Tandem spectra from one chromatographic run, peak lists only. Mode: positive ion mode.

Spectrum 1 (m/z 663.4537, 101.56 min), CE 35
[495.2926,5]
[551.2620,48]
[607.2691,100]

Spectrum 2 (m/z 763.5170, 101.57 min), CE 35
[531.4791,63]
[551.5808,33]
[609.2245,31]
[633.6487,67]
[661.5432,26]
[662.9177,73]
[664.1773,73]
[665.4457,100]
[689.3495,45]
[703.4228,45]
[705.3943,56]
[719.4573,56]
[744.9008,44]
[745.5261,61]

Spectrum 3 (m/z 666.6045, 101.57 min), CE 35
[311.2045,18]
[524.4404,5]
[552.7103,5]
[553.3962,18]
[554.3543,38]
[589.2393,4]
[591.4709,7]
[606.2344,7]
[608.2555,4]
[609.6768,27]
[610.4562,100]
[635.3851,3]
[648.2519,26]
[649.2017,6]

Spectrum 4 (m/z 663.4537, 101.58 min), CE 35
[496.4135,3]
[497.4633,3]
[551.0921,2]
[552.2758,13]
[553.3129,34]
[608.1517,23]
[609.2578,100]
[647.4815,5]

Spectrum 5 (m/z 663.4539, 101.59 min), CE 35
[495.3654,5]
[551.2821,49]
[607.2603,100]

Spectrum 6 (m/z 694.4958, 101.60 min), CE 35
[607.2228,13]
[634.4296,2]
[663.2874,100]
[676.3118,5]

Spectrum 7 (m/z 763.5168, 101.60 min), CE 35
[549.5502,15]
[631.1616,20]
[633.5887,18]
[647.6744,19]
[662.2861,34]
[663.3122,24]
[665.3326,55]
[675.2419,25]
[689.5840,20]
[703.5765,24]
[719.5915,32]
[727.6111,20]
[745.2622,100]
[746.8036,16]

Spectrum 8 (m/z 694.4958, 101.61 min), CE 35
[367.1930,3]
[393.4373,4]
[449.4107,3]
[563.5507,5]
[577.2957,3]
[579.4843,4]
[607.6735,6]
[608.5414,6]
[621.3768,5]
[635.4469,11]
[637.0441,5]
[663.6903,8]
[664.3724,100]
[677.5857,9]

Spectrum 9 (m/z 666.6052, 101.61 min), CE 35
[283.1662,5]
[294.2074,4]
[453.4500,4]
[476.5106,7]
[497.3296,5]
[553.0363,32]
[554.3148,58]
[592.3215,5]
[606.5376,7]
[607.8926,8]
[609.3057,41]
[610.3459,100]
[648.3136,17]
[649.6341,7]

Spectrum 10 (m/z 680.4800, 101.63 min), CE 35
[379.2557,36]
[449.1983,21]
[467.2701,22]
[495.4768,29]
[507.4430,21]
[535.4365,29]
[576.1807,24]
[579.1322,34]
[619.5818,22]
[621.2314,37]
[623.3509,43]
[635.4081,27]
[645.8463,26]
[663.1922,100]

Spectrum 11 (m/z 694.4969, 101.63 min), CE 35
[220.2054,2]
[339.3954,2]
[370.3675,3]
[422.3018,3]
[456.0097,5]
[492.4793,4]
[536.2932,3]
[607.4064,9]
[616.3840,4]
[634.5113,7]
[662.8664,13]
[663.4734,100]
[675.5768,3]
[676.5273,8]

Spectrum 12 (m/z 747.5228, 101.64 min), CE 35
[391.0560,18]
[473.4894,12]
[501.5762,13]
[519.4937,11]
[587.6698,14]
[617.3310,14]
[627.6152,17]
[647.6812,14]
[659.4457,16]
[663.4402,100]
[687.5911,56]
[729.0489,88]
[729.7427,50]
[730.3892,31]

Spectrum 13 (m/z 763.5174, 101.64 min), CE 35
[575.4669,51]
[605.3708,24]
[633.3862,24]
[662.6247,20]
[664.2365,41]
[665.3100,100]
[675.5146,27]
[701.6138,27]
[702.9231,25]
[703.6519,21]
[705.4899,33]
[719.5717,22]
[744.5715,21]
[745.5320,66]

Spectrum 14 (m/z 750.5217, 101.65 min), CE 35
[551.4037,3]
[606.9297,10]
[607.5441,18]
[662.6716,12]
[663.3766,100]
[688.3386,2]
[690.5782,6]
[732.1156,3]
[732.7339,4]

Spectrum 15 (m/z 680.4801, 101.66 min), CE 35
[363.1390,10]
[397.2836,11]
[405.3280,12]
[419.4059,15]
[437.3320,11]
[448.2971,11]
[535.4333,10]
[551.3201,10]
[567.3517,12]
[581.6609,13]
[593.1078,17]
[607.3061,11]
[621.4496,17]
[663.3304,100]

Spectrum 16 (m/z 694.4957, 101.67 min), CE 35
[334.3382,2]
[464.3951,2]
[508.3106,6]
[536.2462,3]
[575.7526,2]
[585.2836,2]
[607.3759,6]
[634.5293,5]
[650.6292,3]
[658.6962,2]
[663.3445,100]
[675.5670,4]
[676.6747,6]

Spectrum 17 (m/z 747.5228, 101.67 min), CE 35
[559.7197,16]
[561.2416,13]
[573.4161,14]
[575.3394,12]
[607.3167,13]
[643.5911,11]
[645.6949,18]
[662.8128,19]
[663.4604,100]
[673.3792,12]
[687.6133,35]
[689.5125,12]
[729.6041,60]
[730.4738,16]

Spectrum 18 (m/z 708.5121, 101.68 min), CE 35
[607.4172,21]
[663.3286,100]
[690.4246,2]

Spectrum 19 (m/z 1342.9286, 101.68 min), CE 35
[710.2416,28]
[1072.7249,32]
[1286.9890,100]

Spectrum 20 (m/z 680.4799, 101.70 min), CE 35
[249.2658,16]
[295.3384,12]
[411.2573,13]
[435.3099,20]
[437.2035,13]
[449.2881,15]
[491.2386,17]
[507.5574,13]
[535.7518,13]
[541.4450,12]
[549.4518,14]
[623.4431,26]
[662.6555,12]
[663.4938,100]

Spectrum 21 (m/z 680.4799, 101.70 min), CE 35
[284.8736,27]
[384.1833,27]
[480.4755,11]
[494.3156,12]
[508.6761,26]
[510.1303,11]
[538.4592,12]
[563.9088,15]
[608.2196,14]
[622.3772,23]
[638.7332,28]
[648.5873,12]
[664.0846,100]
[664.8210,27]

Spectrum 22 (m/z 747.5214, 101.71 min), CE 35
[335.1227,10]
[491.2222,10]
[503.5450,13]
[647.4612,14]
[659.6446,18]
[663.4520,100]
[669.5392,15]
[673.3636,13]
[687.6605,59]
[688.9626,13]
[689.5900,14]
[728.9394,24]
[729.7645,47]
[730.5837,10]

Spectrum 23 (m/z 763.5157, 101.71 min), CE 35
[460.4421,41]
[491.5076,30]
[632.5832,58]
[634.3918,49]
[663.0961,38]
[664.3569,40]
[665.3782,37]
[666.3515,48]
[674.9791,31]
[704.4910,81]
[729.1657,30]
[745.8424,99]
[746.5290,100]
[747.2353,41]

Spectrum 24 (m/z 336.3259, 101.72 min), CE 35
[123.0028,5]
[135.0275,11]
[160.9520,4]
[162.8830,6]
[184.1517,6]
[198.1100,5]
[209.1452,10]
[210.2302,5]
[217.1362,6]
[278.2480,5]
[301.2947,58]
[308.1707,4]
[318.3049,38]
[319.2554,100]

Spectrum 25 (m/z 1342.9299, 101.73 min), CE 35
[883.6481,73]
[1070.7703,100]
[1211.6274,92]
[1268.8419,72]
[1324.3010,57]

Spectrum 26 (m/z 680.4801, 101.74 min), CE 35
[261.2762,66]
[333.2252,54]
[373.0342,57]
[541.4185,42]
[550.6224,65]
[568.1902,80]
[610.8762,42]
[622.2884,48]
[623.9003,100]
[637.6537,77]
[638.6425,100]
[646.7793,54]
[663.8300,82]
[664.5355,77]

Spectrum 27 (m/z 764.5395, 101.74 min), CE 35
[377.1157,55]
[393.2568,60]
[417.4965,38]
[663.4128,92]
[665.0842,69]
[666.1956,43]
[676.6130,39]
[690.3925,50]
[704.4847,100]
[705.5463,47]
[711.3828,55]
[718.4658,44]
[746.6650,70]
[747.4628,51]

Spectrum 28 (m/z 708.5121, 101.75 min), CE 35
[607.2166,15]
[663.2935,100]
[690.4950,3]

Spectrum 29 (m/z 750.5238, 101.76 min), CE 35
[551.1414,3]
[606.7040,2]
[607.3771,20]
[663.3581,100]
[689.7526,2]
[690.4911,2]
[714.5967,2]
[732.2007,10]

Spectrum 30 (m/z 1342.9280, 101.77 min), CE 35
[902.2427,45]
[1070.6882,100]
[1311.0958,45]

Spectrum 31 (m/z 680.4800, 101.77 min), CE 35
[208.9134,20]
[223.1515,21]
[302.0865,30]
[352.2496,27]
[383.3510,21]
[439.3014,25]
[451.4533,28]
[466.4502,57]
[473.9317,19]
[551.5356,19]
[566.6556,28]
[621.9435,27]
[650.6448,53]
[664.6257,100]

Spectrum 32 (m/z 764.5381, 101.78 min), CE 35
[429.2772,43]
[435.2306,76]
[519.3553,49]
[576.4478,45]
[606.6194,43]
[608.5355,48]
[663.4478,49]
[665.7488,41]
[666.5317,40]
[704.0043,54]
[704.7235,93]
[728.4778,73]
[745.8618,56]
[746.6713,100]

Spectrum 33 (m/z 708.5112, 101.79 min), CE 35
[607.3528,25]
[648.4785,3]
[663.2806,100]
[690.5869,4]

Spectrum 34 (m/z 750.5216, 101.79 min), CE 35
[321.1564,2]
[551.3063,4]
[607.2994,24]
[663.3687,100]
[672.3533,3]
[687.2767,2]
[690.5096,4]
[692.3619,3]
[731.7042,2]
[732.5856,4]

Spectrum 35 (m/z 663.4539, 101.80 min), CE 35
[495.2238,3]
[496.3064,4]
[551.2775,22]
[552.3149,41]
[607.3130,47]
[608.3254,100]

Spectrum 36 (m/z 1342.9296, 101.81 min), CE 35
[928.5870,21]
[997.6069,29]
[1073.7927,17]
[1265.1519,100]
[1315.2513,40]
[1316.0162,17]
[1327.8982,32]

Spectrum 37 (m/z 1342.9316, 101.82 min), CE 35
[913.4628,90]
[1210.6187,65]
[1310.8005,29]
[1324.5784,100]
[1327.9608,31]

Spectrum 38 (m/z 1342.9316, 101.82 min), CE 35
[733.2781,100]
[970.2175,76]
[1283.0776,36]
[1328.0527,60]
[1328.9910,59]

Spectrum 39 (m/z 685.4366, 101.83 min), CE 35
[351.2720,30]
[425.1540,28]
[433.4139,28]
[553.5412,37]
[596.1810,27]
[597.6695,24]
[625.2387,71]
[627.3810,69]
[628.7519,25]
[641.6902,25]
[642.9103,33]
[648.9078,30]
[666.4474,80]
[667.4824,100]

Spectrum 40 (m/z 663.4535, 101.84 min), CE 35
[495.3056,4]
[496.4143,5]
[551.2573,26]
[552.2628,40]
[607.2816,51]
[608.2919,100]

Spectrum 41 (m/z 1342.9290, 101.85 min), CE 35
[677.4897,25]
[738.5247,52]
[779.4609,14]
[811.0533,20]
[1031.9583,46]
[1268.7312,15]
[1269.3655,100]
[1297.1149,42]
[1325.2241,23]

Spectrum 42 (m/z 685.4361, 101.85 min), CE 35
[481.3367,24]
[511.2009,21]
[553.6114,19]
[557.3679,19]
[597.5892,24]
[623.4429,32]
[624.9645,18]
[625.6746,19]
[627.5210,33]
[641.4771,19]
[648.8608,21]
[649.5395,28]
[666.5250,57]
[667.5507,100]

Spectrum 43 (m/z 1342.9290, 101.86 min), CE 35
[505.2674,31]
[576.7592,21]
[805.8595,40]
[872.7101,28]
[925.5903,73]
[969.5789,31]
[977.1195,84]
[1090.6307,17]
[1157.1774,100]
[1183.5981,49]
[1254.7544,19]
[1276.8542,25]
[1282.6240,35]
[1326.0573,88]

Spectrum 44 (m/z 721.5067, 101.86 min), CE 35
[435.3427,24]
[491.4479,29]
[493.1990,28]
[519.5303,30]
[521.2922,30]
[547.3568,28]
[549.3352,31]
[659.6711,46]
[660.8128,22]
[661.5250,33]
[662.7147,37]
[663.6486,30]
[703.0558,100]
[703.7213,88]

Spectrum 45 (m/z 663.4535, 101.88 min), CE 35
[495.3018,2]
[496.3254,4]
[551.3104,25]
[552.2712,43]
[607.2697,46]
[608.3072,100]

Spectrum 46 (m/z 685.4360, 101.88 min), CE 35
[359.0904,12]
[389.2745,13]
[432.3847,12]
[497.4846,11]
[509.4716,25]
[529.3996,14]
[587.3154,11]
[597.6082,11]
[625.5381,17]
[627.5410,58]
[629.2320,16]
[639.7018,18]
[666.6149,41]
[667.6173,100]

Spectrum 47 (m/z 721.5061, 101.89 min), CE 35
[423.5132,30]
[461.2850,19]
[507.4616,15]
[521.5745,17]
[533.2668,25]
[589.6391,14]
[603.5601,34]
[618.4011,18]
[633.6935,30]
[659.5529,18]
[661.5324,70]
[663.2662,31]
[702.3504,26]
[703.4420,100]

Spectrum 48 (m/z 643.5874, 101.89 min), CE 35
[249.0873,14]
[276.1115,9]
[353.1609,18]
[409.1082,12]
[475.4155,12]
[555.5068,38]
[569.2590,12]
[581.6675,13]
[583.4914,24]
[585.5473,36]
[597.6209,12]
[599.5033,25]
[607.5681,11]
[625.5339,100]

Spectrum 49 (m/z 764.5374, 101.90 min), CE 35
[445.4373,21]
[507.2441,19]
[509.3787,20]
[517.5267,22]
[519.5225,27]
[577.0895,23]
[579.3492,21]
[621.4557,19]
[675.5179,21]
[677.4765,25]
[691.5180,40]
[705.5571,48]
[747.5433,100]
[748.4774,21]

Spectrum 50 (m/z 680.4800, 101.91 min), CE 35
[449.4918,4]
[490.8732,5]
[532.2236,7]
[578.3582,4]
[580.1691,5]
[592.7495,6]
[605.8097,18]
[606.5231,22]
[618.3935,5]
[620.3187,11]
[622.6879,5]
[624.3611,16]
[662.4171,100]
[663.3416,6]

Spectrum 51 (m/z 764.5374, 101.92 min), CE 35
[265.0589,29]
[505.4146,41]
[519.3173,31]
[647.6117,29]
[651.4439,32]
[664.4058,38]
[665.6284,37]
[675.3976,37]
[691.5518,38]
[703.6425,37]
[705.5075,78]
[707.3909,50]
[719.4591,31]
[747.8055,100]

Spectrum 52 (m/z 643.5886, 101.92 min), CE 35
[315.3723,11]
[323.1862,12]
[411.0762,17]
[451.3683,10]
[501.2969,14]
[511.2238,19]
[555.5179,34]
[581.6327,29]
[583.7408,15]
[585.5327,22]
[597.5366,15]
[599.3934,19]
[607.4138,11]
[625.4775,100]

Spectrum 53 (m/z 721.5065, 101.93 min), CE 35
[419.4386,41]
[423.4203,15]
[435.5025,15]
[533.3090,16]
[535.1507,15]
[549.4465,20]
[577.2890,15]
[659.5059,28]
[661.4968,71]
[662.5328,19]
[663.6102,19]
[677.7132,17]
[689.3470,15]
[703.2316,100]

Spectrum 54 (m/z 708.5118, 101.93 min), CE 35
[473.1556,4]
[477.4783,5]
[479.6583,3]
[519.4128,6]
[607.6900,9]
[608.4164,10]
[621.3076,5]
[635.6412,3]
[648.5401,3]
[649.5547,13]
[651.5845,4]
[664.3253,100]
[665.7226,6]
[691.3391,9]

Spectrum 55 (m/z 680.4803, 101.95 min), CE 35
[378.3154,3]
[427.6512,4]
[436.1894,4]
[448.3004,4]
[560.6265,3]
[562.3245,3]
[564.4294,3]
[606.4008,20]
[608.9922,3]
[620.5068,4]
[624.4376,5]
[648.5020,4]
[661.8262,15]
[662.5043,100]

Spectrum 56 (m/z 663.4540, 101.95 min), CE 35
[495.2151,6]
[551.2122,47]
[607.3050,100]

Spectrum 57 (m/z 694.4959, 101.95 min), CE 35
[357.3472,13]
[479.4971,17]
[507.3265,12]
[519.4403,12]
[563.5785,16]
[565.0275,17]
[607.3238,11]
[608.1042,19]
[633.6024,16]
[635.6650,26]
[637.6443,18]
[663.3518,27]
[664.4389,100]
[677.4335,41]

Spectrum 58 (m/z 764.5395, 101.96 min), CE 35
[235.1266,19]
[351.2545,21]
[445.4133,25]
[477.3546,29]
[519.4171,25]
[522.2080,21]
[577.5469,40]
[579.6232,24]
[635.2006,24]
[664.5262,30]
[691.2501,82]
[705.4724,70]
[747.3591,68]
[748.1098,100]

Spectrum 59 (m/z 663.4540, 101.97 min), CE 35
[496.5271,4]
[497.3647,3]
[551.3698,4]
[552.2514,21]
[553.3356,47]
[607.5928,3]
[608.3362,23]
[609.3415,100]
[647.6560,4]

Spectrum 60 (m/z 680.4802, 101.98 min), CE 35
[210.1762,6]
[420.1592,7]
[436.1615,9]
[460.6698,6]
[504.2106,13]
[507.2130,5]
[528.5229,7]
[580.6856,6]
[606.4739,28]
[608.4471,13]
[624.4370,8]
[648.5158,7]
[662.3628,100]
[663.3762,7]

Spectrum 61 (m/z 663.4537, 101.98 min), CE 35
[495.3996,6]
[551.2861,47]
[607.2840,100]

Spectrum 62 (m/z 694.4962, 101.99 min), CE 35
[335.2912,9]
[397.2696,12]
[407.1491,9]
[461.4205,11]
[476.9548,15]
[537.3608,11]
[563.2440,15]
[593.6763,15]
[635.0784,11]
[637.4230,20]
[649.4251,13]
[663.6920,24]
[664.4261,100]
[677.4965,37]

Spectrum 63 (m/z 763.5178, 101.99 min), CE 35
[477.5709,4]
[517.5737,4]
[573.4310,3]
[633.3778,3]
[647.6027,3]
[662.1898,4]
[663.1080,5]
[664.3811,12]
[665.2637,10]
[689.2567,3]
[703.3468,10]
[727.6578,3]
[745.3895,25]
[746.1055,100]

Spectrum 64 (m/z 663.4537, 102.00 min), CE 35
[496.3085,4]
[497.3516,3]
[551.4957,4]
[552.4107,21]
[553.2891,45]
[607.5237,4]
[608.4944,39]
[609.3007,100]
[647.4388,3]

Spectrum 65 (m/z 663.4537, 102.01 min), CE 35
[495.3372,6]
[551.2580,47]
[607.2880,100]

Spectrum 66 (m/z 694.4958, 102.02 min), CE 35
[607.3517,5]
[663.3430,100]

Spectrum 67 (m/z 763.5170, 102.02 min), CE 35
[497.1161,4]
[507.4190,4]
[545.4398,4]
[573.2353,5]
[579.4003,5]
[609.4037,5]
[649.3576,6]
[662.1807,7]
[664.0079,12]
[665.3608,16]
[703.4823,9]
[705.2710,7]
[745.4542,39]
[746.1086,100]

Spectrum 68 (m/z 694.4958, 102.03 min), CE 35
[379.1812,10]
[397.4665,10]
[419.2503,14]
[477.4901,10]
[493.5112,14]
[523.2874,11]
[563.3129,11]
[595.4956,22]
[607.6552,21]
[635.2613,26]
[637.6014,13]
[663.2291,13]
[664.5552,100]
[677.5931,26]

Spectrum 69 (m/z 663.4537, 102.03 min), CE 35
[496.3604,4]
[497.3563,4]
[551.5798,5]
[552.2670,16]
[553.3380,43]
[607.7418,8]
[608.4876,23]
[609.4108,100]
[647.5692,3]

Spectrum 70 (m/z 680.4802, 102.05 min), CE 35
[397.2760,29]
[409.1555,42]
[435.4206,46]
[477.5651,32]
[490.7686,28]
[493.0440,30]
[533.1594,35]
[561.1694,31]
[607.2905,100]
[621.6887,33]
[623.6654,51]
[631.5936,28]
[662.5624,40]
[663.4753,80]

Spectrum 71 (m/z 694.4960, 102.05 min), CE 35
[406.2956,7]
[475.3644,9]
[502.4019,6]
[505.7952,8]
[548.2698,6]
[578.2729,9]
[590.6771,7]
[607.2518,15]
[613.4509,6]
[645.3947,8]
[662.6075,24]
[663.3749,100]
[675.4460,10]
[676.7501,20]

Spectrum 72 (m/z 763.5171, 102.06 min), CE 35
[431.4277,5]
[498.1058,7]
[605.4502,5]
[615.4761,6]
[662.2792,7]
[663.3094,7]
[664.5554,9]
[665.3690,17]
[675.4588,7]
[701.5718,5]
[703.4155,26]
[705.5495,7]
[745.3885,31]
[746.0698,100]

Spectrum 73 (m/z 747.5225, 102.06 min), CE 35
[417.3906,11]
[466.4446,80]
[531.3867,10]
[547.3589,10]
[576.7231,48]
[589.5014,10]
[663.2487,25]
[673.6041,10]
[685.6599,12]
[687.5124,23]
[688.5192,8]
[689.4370,11]
[728.9467,32]
[729.7482,100]

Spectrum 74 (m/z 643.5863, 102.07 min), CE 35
[207.0888,11]
[311.1916,10]
[457.3918,22]
[471.4200,30]
[523.9396,21]
[527.3960,12]
[555.5352,60]
[579.0931,9]
[583.4005,29]
[585.5851,49]
[587.8278,12]
[599.5361,30]
[613.9384,12]
[625.4839,100]

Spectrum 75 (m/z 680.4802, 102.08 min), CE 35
[363.2961,12]
[377.3528,21]
[379.2508,14]
[395.1419,13]
[451.4423,11]
[463.3872,28]
[475.2616,12]
[507.2753,11]
[511.6825,13]
[537.4014,17]
[621.2944,33]
[623.3604,31]
[662.8613,57]
[663.5240,100]

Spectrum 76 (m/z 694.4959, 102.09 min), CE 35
[295.1843,6]
[297.1929,3]
[306.2765,3]
[418.3906,3]
[448.4390,4]
[488.3127,6]
[576.2581,6]
[590.4860,4]
[606.3687,4]
[607.4203,14]
[636.6223,3]
[658.4761,8]
[663.2975,100]
[676.3352,20]

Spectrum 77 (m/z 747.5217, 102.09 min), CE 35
[417.3953,20]
[501.4057,12]
[517.4116,12]
[533.4937,11]
[576.6522,54]
[659.4707,22]
[663.5240,43]
[673.6266,12]
[685.6603,13]
[687.4735,76]
[689.5604,31]
[701.6085,15]
[728.8799,30]
[729.5955,100]

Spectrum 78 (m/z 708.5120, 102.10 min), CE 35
[249.0763,3]
[339.9642,3]
[421.3185,4]
[520.8109,3]
[537.5944,6]
[597.6760,4]
[607.1691,5]
[608.0796,7]
[635.4526,6]
[649.5446,8]
[663.2007,15]
[664.3906,100]
[665.6556,5]
[691.3580,13]

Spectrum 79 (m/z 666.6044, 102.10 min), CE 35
[283.1482,2]
[309.2814,4]
[410.3520,2]
[497.0654,3]
[552.2028,7]
[553.3001,26]
[554.3965,27]
[592.5318,5]
[607.5523,2]
[609.2183,22]
[610.2984,100]
[648.5003,19]

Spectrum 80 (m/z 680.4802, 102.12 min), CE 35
[325.2546,25]
[351.0379,26]
[397.4842,25]
[449.3796,29]
[493.1474,28]
[523.5648,49]
[525.2711,28]
[593.5401,24]
[607.2785,69]
[623.6060,43]
[625.2989,39]
[635.4606,27]
[662.7798,62]
[663.5382,100]

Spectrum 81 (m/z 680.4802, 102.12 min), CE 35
[283.2234,26]
[336.8264,35]
[370.2844,35]
[379.4145,33]
[407.2872,41]
[421.3845,25]
[440.0916,24]
[486.0744,27]
[496.5265,25]
[509.3245,48]
[538.4515,41]
[608.1127,41]
[638.1870,46]
[664.3411,100]

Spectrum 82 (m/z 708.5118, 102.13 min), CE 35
[606.6893,3]
[607.4102,19]
[646.5034,2]
[648.5547,3]
[663.4112,100]
[676.5037,6]
[689.9081,3]
[690.5348,3]

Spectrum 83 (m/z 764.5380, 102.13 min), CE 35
[481.2572,24]
[517.5340,20]
[518.9556,28]
[534.5258,22]
[548.5797,19]
[575.0475,20]
[647.3947,26]
[664.3502,24]
[666.6091,20]
[676.1685,21]
[690.1840,37]
[704.7686,51]
[746.5810,100]
[747.5432,31]

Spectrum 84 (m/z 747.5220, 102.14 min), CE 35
[466.4890,33]
[533.5748,16]
[559.3817,16]
[576.6599,32]
[617.5590,13]
[658.9965,14]
[663.2546,39]
[673.4601,22]
[686.9218,13]
[687.7009,23]
[689.6830,15]
[728.7751,15]
[729.5959,100]
[730.3926,18]

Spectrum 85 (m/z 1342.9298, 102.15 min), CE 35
[775.3394,100]
[1178.8142,22]
[1212.6150,54]
[1310.1663,46]
[1310.9373,23]

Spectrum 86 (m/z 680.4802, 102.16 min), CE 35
[240.2030,26]
[324.2234,27]
[411.3224,12]
[429.1619,13]
[480.4117,14]
[534.5832,14]
[544.4763,13]
[608.4958,30]
[624.4653,36]
[626.2239,14]
[638.4287,19]
[640.8404,15]
[663.4052,23]
[664.5966,100]

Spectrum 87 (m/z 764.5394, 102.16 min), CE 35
[251.2428,20]
[520.4670,22]
[606.6279,29]
[610.7325,22]
[618.5293,25]
[634.4119,39]
[662.4532,25]
[663.5004,26]
[664.5012,33]
[666.7236,21]
[676.5654,40]
[704.3123,82]
[721.1129,29]
[746.6407,100]

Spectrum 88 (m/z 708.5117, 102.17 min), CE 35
[607.4069,13]
[663.3957,100]

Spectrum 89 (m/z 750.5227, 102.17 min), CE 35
[370.3677,2]
[467.4893,3]
[468.2376,2]
[516.7386,2]
[551.2256,2]
[560.4340,2]
[578.5681,3]
[606.8270,5]
[607.4280,28]
[663.3711,100]
[689.6885,2]
[690.5621,6]
[692.8949,2]
[732.6140,7]

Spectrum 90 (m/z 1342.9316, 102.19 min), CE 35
[1213.2939,50]
[1282.0718,32]
[1309.0249,100]

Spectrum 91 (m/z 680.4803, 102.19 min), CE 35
[385.0378,50]
[437.3183,24]
[450.5168,38]
[490.3301,28]
[506.0696,23]
[508.2676,22]
[526.1372,24]
[572.7828,27]
[606.1425,38]
[622.4493,100]
[624.4785,100]
[626.0370,25]
[663.5500,40]
[664.3855,82]

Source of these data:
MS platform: LTQ-FT (Thermo Fisher Scientific)
Run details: a blank or control run
Project: LC-MS analysis of parsley
Repository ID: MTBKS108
